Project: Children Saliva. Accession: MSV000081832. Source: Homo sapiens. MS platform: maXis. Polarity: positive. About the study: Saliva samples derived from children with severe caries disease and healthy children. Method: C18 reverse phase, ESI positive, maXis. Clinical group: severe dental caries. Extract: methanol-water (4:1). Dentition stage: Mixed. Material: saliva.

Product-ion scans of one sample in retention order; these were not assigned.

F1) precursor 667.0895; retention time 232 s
strong (>30%): 622.027
medium (5-30%): 623.024 622.153 252.037 602.298 453.162 436.969 576.725 665.100 384.985 264.040 540.012 472.941 349.959 461.228 365.978 622.337 530.989 557.899 223.062 514.879
weak (<5%): 649.000 242.789 639.084 243.936 477.997 560.886 605.142

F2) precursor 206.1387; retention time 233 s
strong (>30%): 177.088 206.141
medium (5-30%): 106.990 170.114 152.104 188.126 167.007 194.916

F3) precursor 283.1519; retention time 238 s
strong (>30%): 224.201
medium (5-30%): 225.204 177.086
weak (<5%): 207.103 243.130 135.115 210.119 273.778 151.147

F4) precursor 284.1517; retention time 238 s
strong (>30%): 224.201
medium (5-30%): 225.204 177.090
weak (<5%): 196.166 207.096 83.082 253.102 262.133 264.151 263.087 126.091 223.137 261.069 198.110 244.941 223.979

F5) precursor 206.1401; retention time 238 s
strong (>30%): 206.140
medium (5-30%): 189.154 170.116 164.971 173.004 188.129 97.104 186.953 203.064 76.075 152.109

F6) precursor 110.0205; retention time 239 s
strong (>30%): 96.009 95.012 87.002 110.024 102.012

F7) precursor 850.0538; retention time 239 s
strong (>30%): 808.002 850.054
medium (5-30%): 808.085 515.967 228.111 567.917 224.082 255.920 368.106 451.959 808.988 655.981 431.947 227.938 408.984 534.027 757.757 676.047 834.207 563.988 390.894 764.239 683.812 389.994 449.746 669.144 659.011 541.972

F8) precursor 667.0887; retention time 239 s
strong (>30%): 622.033
medium (5-30%): 539.999 196.030 305.246 555.871 355.161 276.294 538.924 358.828 382.264 284.943 287.948 568.151 623.015
weak (<5%): 249.008 603.018 371.922 545.701 638.075 621.930 623.050 456.003 573.032 624.041 557.919 328.023

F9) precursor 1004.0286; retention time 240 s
strong (>30%): 943.979
medium (5-30%): 635.360 680.499 140.069 180.066 944.983 601.012 525.094 569.096 365.138 621.863 537.117 294.883 846.400 871.017 805.940 875.181 945.461 947.399 890.575 948.955 851.267 943.859 886.975
weak (<5%): 701.008 680.698

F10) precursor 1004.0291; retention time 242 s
strong (>30%): 943.996
medium (5-30%): 945.047 722.254 501.148 628.913 655.236 655.811 923.026 927.826 852.940 307.108 445.999 948.722 945.801 860.926 821.634 940.746 737.801 818.855 944.099 944.967
weak (<5%): 551.666 228.117 446.097 950.666

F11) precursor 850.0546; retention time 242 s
strong (>30%): 808.001 850.048
medium (5-30%): 449.959 182.076 767.432 582.694 563.970 644.999 809.003 333.135 695.972 444.217 526.949 451.958 727.942 711.841 471.957 752.999 817.144 761.629 523.945 418.006 710.999 729.198 725.887 337.952 594.021 789.999

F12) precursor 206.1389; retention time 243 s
strong (>30%): 206.140 177.087
medium (5-30%): 170.118 146.100 160.087

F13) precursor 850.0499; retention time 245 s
strong (>30%): 808.001 808.064
medium (5-30%): 594.006 600.627 225.932 494.977 454.315 673.045 249.123 510.105 808.138 565.160 716.654 755.842 803.088 809.463 341.938 808.105 600.772 319.930 322.817 551.992 808.317 721.026 519.121 771.436 620.289 229.921

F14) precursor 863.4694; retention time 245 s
strong (>30%): 443.223
medium (5-30%): 381.234 489.196 629.787 411.935 433.115 363.187 607.887 653.249 641.088 817.609 333.085 574.925 581.612 266.089 283.144 677.160 747.996 343.107 445.223 496.776 500.989 756.817 615.765 571.047 777.631
weak (<5%): 829.720

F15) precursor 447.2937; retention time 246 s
strong (>30%): 447.294
medium (5-30%): 326.959 358.117 120.043 403.167 351.883 143.025 244.153 400.040 220.028 407.914 422.825 433.006 272.851 421.147 376.167 251.133 406.868 432.193
weak (<5%): 310.899 394.903 359.016 443.389

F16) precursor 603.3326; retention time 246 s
strong (>30%): 207.101 239.128 283.151 327.984 463.088 272.186 598.244 289.173 150.092 241.179 253.137
medium (5-30%): 299.134 279.894 571.325 445.963 257.129 321.991 316.196 228.117 571.289 271.154 448.028 359.068 284.155 285.183 315.168 543.888 177.086

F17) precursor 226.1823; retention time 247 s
strong (>30%): 226.181
medium (5-30%): 195.105 208.167 215.025 142.129 167.103 209.147 161.127 184.973 163.151 167.015

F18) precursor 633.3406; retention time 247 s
strong (>30%): 283.152 535.856 295.120 449.011 240.139 241.147 375.071 315.198 177.109 177.152 228.129
medium (5-30%): 207.095 576.966 571.283 369.183 574.466 631.364 228.093 347.019 618.994 540.266 585.331 554.257 368.877 614.899 616.307 602.312 517.969

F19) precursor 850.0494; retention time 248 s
strong (>30%): 808.014
medium (5-30%): 674.167 808.067 515.864 565.105 258.851 284.167 214.161 386.948 508.969 563.953 807.048 292.030 228.127 848.166 655.986 808.119 328.811 594.731 598.902 809.010 393.035 319.918 691.008 752.907 568.760 777.883 816.388

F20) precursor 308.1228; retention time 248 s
strong (>30%): 179.107 207.217 127.104 225.054 184.830 137.008
medium (5-30%): 289.178 246.051 260.246 115.042 272.193 221.148 185.978 252.056

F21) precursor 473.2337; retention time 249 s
strong (>30%): 473.234 177.085
medium (5-30%): 349.166 423.140 352.123 249.066 403.225 381.201 419.135 149.094 252.908 285.063 413.203 433.214 305.142 163.072 443.245 120.040 364.022 429.234 381.832 381.167 266.830
weak (<5%): 382.913

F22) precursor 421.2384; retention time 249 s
strong (>30%): 283.153 322.859 207.104 177.087
medium (5-30%): 171.049 340.202 159.020 307.046 376.183 173.935 363.813 316.190 360.205 284.154 384.182 389.203 360.251 303.926

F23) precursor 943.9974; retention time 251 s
strong (>30%): 924.999 305.005 545.784 791.904 347.186 449.803 478.837 447.056 352.988 725.839 760.066 749.876 469.978 324.817
medium (5-30%): 591.727 639.808 668.947 747.802 825.025 678.621 509.025 521.941

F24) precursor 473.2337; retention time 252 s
strong (>30%): 473.241
medium (5-30%): 315.191 393.215 281.043 434.086 380.913 180.022 297.112 99.994 430.125 349.161 381.178 411.198 291.148 156.963 401.186 440.117 352.172 332.933 329.815 418.097
weak (<5%): 324.070 327.013

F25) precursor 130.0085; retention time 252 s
strong (>30%): 130.009
medium (5-30%): 106.997 112.955 95.046

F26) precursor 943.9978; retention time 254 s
strong (>30%): 943.994
medium (5-30%): 448.895 304.263 582.944 879.022 634.280 810.732 880.255 225.114 599.921 901.603 778.502 828.834 565.885 787.031 803.486 420.264 732.765 477.915 854.638 887.200 683.051 725.096 833.879
weak (<5%): 750.392 510.992 762.585 907.161

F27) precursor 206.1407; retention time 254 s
strong (>30%): 206.138 188.125
medium (5-30%): 111.113 201.058 170.158 84.977

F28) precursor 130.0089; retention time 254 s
strong (>30%): 130.006 111.021
medium (5-30%): 86.953

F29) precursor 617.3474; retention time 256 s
strong (>30%): 585.326 195.097 177.088 207.098 283.156 359.207 165.090
medium (5-30%): 586.323 554.295 271.161 315.173 205.902 227.120 272.155 553.305 166.090 316.193 585.193
weak (<5%): 515.971 147.003 208.103 206.073 196.104 340.804 522.921 451.785 588.343 393.034

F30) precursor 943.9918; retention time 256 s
strong (>30%): 943.995
medium (5-30%): 231.133 276.210 472.865 153.028 685.943 782.642 802.155 283.044 300.865 338.778 535.397 907.138 789.416 879.245 941.981 682.786 502.770 741.645 787.841 656.040 495.285 563.210 578.871 822.967 411.007 901.033 850.705

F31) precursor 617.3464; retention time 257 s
strong (>30%): 585.330 315.179 271.149 207.097 284.147
medium (5-30%): 195.098 316.185 177.088 285.168 165.098 283.155 253.139 208.104 302.049 586.318 283.137 196.108 271.175 354.871 480.946 191.110 276.086 359.202 131.066 330.035 560.251 527.152 360.224

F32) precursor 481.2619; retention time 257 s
strong (>30%): 359.206 207.101 177.088
medium (5-30%): 283.202 362.074 317.029 343.170 479.214 288.915 377.230 215.127 375.124 226.019 208.104 360.212 253.116 364.051 421.047 378.221 195.898 283.146 194.962

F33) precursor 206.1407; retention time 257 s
strong (>30%): 206.139
medium (5-30%): 142.113 149.072 102.051 95.085 183.148 166.138

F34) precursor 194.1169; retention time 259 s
strong (>30%): 194.115 135.040
medium (5-30%): 113.942

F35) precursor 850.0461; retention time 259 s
strong (>30%): 807.992 850.051 543.964
medium (5-30%): 809.005 676.975 580.607 481.826 308.965 392.935 713.296 602.725 430.045 424.037 694.004 257.249 675.967 226.115 563.949 583.980 454.759 454.944 571.638 775.035 228.123 648.689 475.193 727.889 227.929

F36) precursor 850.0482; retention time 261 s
strong (>30%): 807.998
medium (5-30%): 320.062 443.186 228.911 577.085 850.053 711.718 656.001 846.409 633.942 808.071 258.959 530.209 523.968 360.923 317.942 360.952 808.999 643.048 734.870 812.073 366.782 828.820 367.076 514.666 580.042 773.918 846.139

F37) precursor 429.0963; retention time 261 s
strong (>30%): 429.094
medium (5-30%): 167.016 244.067 169.013 226.053 367.073 131.059
weak (<5%): 326.096 371.020 91.085 172.960 305.022 139.020 368.071 410.291 212.039 301.054 184.049 231.924 345.215 140.040 226.097 369.752 228.116 409.093 369.088 283.157 264.089

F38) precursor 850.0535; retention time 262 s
strong (>30%): 807.998
medium (5-30%): 306.814 739.094 809.025 375.976 563.021 635.101 514.024 227.921 522.839 809.992 523.956 693.141 613.093 785.793 215.102 675.978 417.996 451.082 727.846 388.797 452.900 288.923 757.358 735.205 813.200 808.986 444.085

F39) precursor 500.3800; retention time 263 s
strong (>30%): 483.355 117.090 484.354 175.138 500.374 233.178
medium (5-30%): 485.360 301.931 241.940 398.208 438.255 176.137 398.315 435.995 466.170 415.118 291.221 344.202 402.878 310.012 349.255 200.912 483.760 430.827 295.182 226.876 423.244
weak (<5%): 349.178

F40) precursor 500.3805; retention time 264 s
strong (>30%): 483.360 500.384 117.091 175.131
medium (5-30%): 235.051 269.955 317.205 465.335 233.178 456.218 484.360 175.868 446.861 307.149 479.115 265.879 292.214 244.985
weak (<5%): 483.963

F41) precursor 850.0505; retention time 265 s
strong (>30%): 808.005 850.047 808.997
medium (5-30%): 409.953 352.950 249.910 499.330 276.977 471.973 620.459 809.254 537.034 397.167 820.189 464.934 227.102 207.959 638.797 314.125 243.973 510.897 590.968 608.940 660.071 740.891 591.752 228.894 282.865

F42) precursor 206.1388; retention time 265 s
strong (>30%): 206.141
medium (5-30%): 188.126 150.056
weak (<5%): 194.201

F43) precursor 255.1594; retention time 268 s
strong (>30%): 255.162 195.137
medium (5-30%): 151.146 193.159 167.146 135.082 176.147 140.918 195.224 196.140 139.078 199.091
weak (<5%): 237.143 111.983 181.086 153.128 238.154

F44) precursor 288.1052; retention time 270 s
strong (>30%): 288.108
medium (5-30%): 187.020 204.135 106.077 167.015 184.051 157.084 175.010 97.103 121.003 196.081 131.059 185.048 268.103 184.042 269.101 286.120 270.253 122.013 155.016 246.052 185.026
weak (<5%): 251.151

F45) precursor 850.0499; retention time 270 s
strong (>30%): 808.013
medium (5-30%): 809.010 354.840 655.983 521.945 460.098 455.306 675.967 288.009 850.039 208.094 757.917 244.084 319.927 451.946 540.824 660.422 714.902 744.925 402.095 760.256 815.259 370.889 563.921 587.961 696.596 749.780 760.696

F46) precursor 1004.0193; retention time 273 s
strong (>30%): 943.995 945.005
medium (5-30%): 228.123 866.702 237.965 80.947 805.650 311.269 397.199 752.005 419.862 559.648 909.813 944.903 585.114 538.010 622.042 945.983 678.840 726.989
weak (<5%): 872.028

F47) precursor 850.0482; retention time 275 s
strong (>30%): 808.006 850.041
medium (5-30%): 675.971 248.915 620.996 245.943 697.038 185.946 435.957 682.830 297.926 701.838 405.698 593.007 177.093 755.873 808.985 789.911 808.881 436.943 613.863 390.650 362.081 371.210 825.058 224.954 809.027 390.967

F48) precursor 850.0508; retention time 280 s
strong (>30%): 808.002
medium (5-30%): 675.985 142.046 458.812 847.456 676.306 807.456 516.823 809.002 809.978 227.923 631.183 728.963 750.766 660.875 764.835 421.985 333.040 811.903 586.172 737.973 646.817 568.501 592.050 685.974 677.927 498.997 631.085

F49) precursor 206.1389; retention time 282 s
strong (>30%): 206.141 170.118
medium (5-30%): 184.970 151.104 170.148

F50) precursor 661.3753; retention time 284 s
strong (>30%): 207.097 629.350 283.156 239.123 359.203 630.355 177.093 597.322
medium (5-30%): 163.071 315.183 598.328 329.194 371.397 208.089 284.130 484.015 359.243 581.976 240.123 253.139 610.142 195.126 459.151 658.985 270.151 587.319 367.872 378.839

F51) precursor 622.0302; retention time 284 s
strong (>30%): 622.031
medium (5-30%): 540.006 413.974 186.963 331.958 269.939 289.949
weak (<5%): 272.862 558.021 236.137 475.997 393.965 332.946 460.323 212.039 267.946 269.998 228.905 447.913 243.928 394.981 291.020 314.860 208.924 268.983 329.947 421.248 188.958
